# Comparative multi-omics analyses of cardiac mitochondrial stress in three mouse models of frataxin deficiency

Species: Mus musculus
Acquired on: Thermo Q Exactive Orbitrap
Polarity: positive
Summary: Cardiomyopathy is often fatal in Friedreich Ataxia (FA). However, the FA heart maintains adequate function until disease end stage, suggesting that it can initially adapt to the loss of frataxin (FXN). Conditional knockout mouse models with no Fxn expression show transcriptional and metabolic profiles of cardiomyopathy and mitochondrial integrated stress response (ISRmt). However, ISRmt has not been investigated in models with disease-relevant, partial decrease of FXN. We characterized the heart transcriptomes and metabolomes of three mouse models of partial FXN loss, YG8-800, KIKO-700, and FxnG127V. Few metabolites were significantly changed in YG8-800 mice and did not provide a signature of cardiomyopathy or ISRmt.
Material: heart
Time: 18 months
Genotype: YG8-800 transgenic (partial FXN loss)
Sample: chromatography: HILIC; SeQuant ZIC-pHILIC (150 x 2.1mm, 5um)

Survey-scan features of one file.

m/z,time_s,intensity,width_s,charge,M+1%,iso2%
133.097,662,2.1e5,14,-,-,-
130.097,662,1.7e5,13,-,-,-
160.073,662,1.5e5,14,-,-,-
131.081,662,1.2e5,14,-,-,-
128.143,662,8.9e4,57,-,-,-
125.107,662,8.6e4,14,-,-,-
246.144,662,7.9e4,10,-,-,-
96.044,662,7.7e4,19,-,-,-
111.091,662,6.4e4,20,-,-,-
128.082,662,6.0e4,16,-,-,-
222.055,662,4.8e4,7,-,-,-
120.055,662,4.7e4,29,-,-,-
178.122,662,4.4e4,25,-,-,-
150.112,662,4.4e4,14,-,-,-
163.075,662,4.2e4,11,-,-,-
140.082,662,3.8e4,5,-,-,-
259.190,662,3.6e4,7,-,-,-
225.072,662,3.6e4,10,-,-,-
96.064,662,3.5e4,14,-,-,-
275.159,662,3.3e4,8,-,-,-
115.086,663,3.4e5,17,-,-,-
717.114,663,2.9e5,12,1,30,-
114.055,663,2.7e5,16,-,-,-
158.092,663,1.5e5,14,-,-,-
97.027,663,1.5e5,16,-,-,-
108.055,663,5.4e4,14,-,-,-
240.096,663,4.2e4,10,-,-,-
667.133,663,3.8e4,12,-,-,-
145.097,663,3.4e4,13,-,-,-
142.122,665,8.7e4,59,-,-,-
98.983,665,7.5e4,4,-,-,-
283.041,665,5.2e4,10,-,-,-
241.227,665,5.1e4,46,-,-,-
359.168,667,5.8e4,7,-,-,-
386.026,667,5.7e4,14,-,-,-
77.347,667,4.8e4,11,-,-,-
348.239,667,4.4e4,16,-,-,-
98.983,668,2.1e5,5,-,-,-
184.044,668,9.9e4,7,-,-,-
97.026,668,9.5e4,6,-,-,-
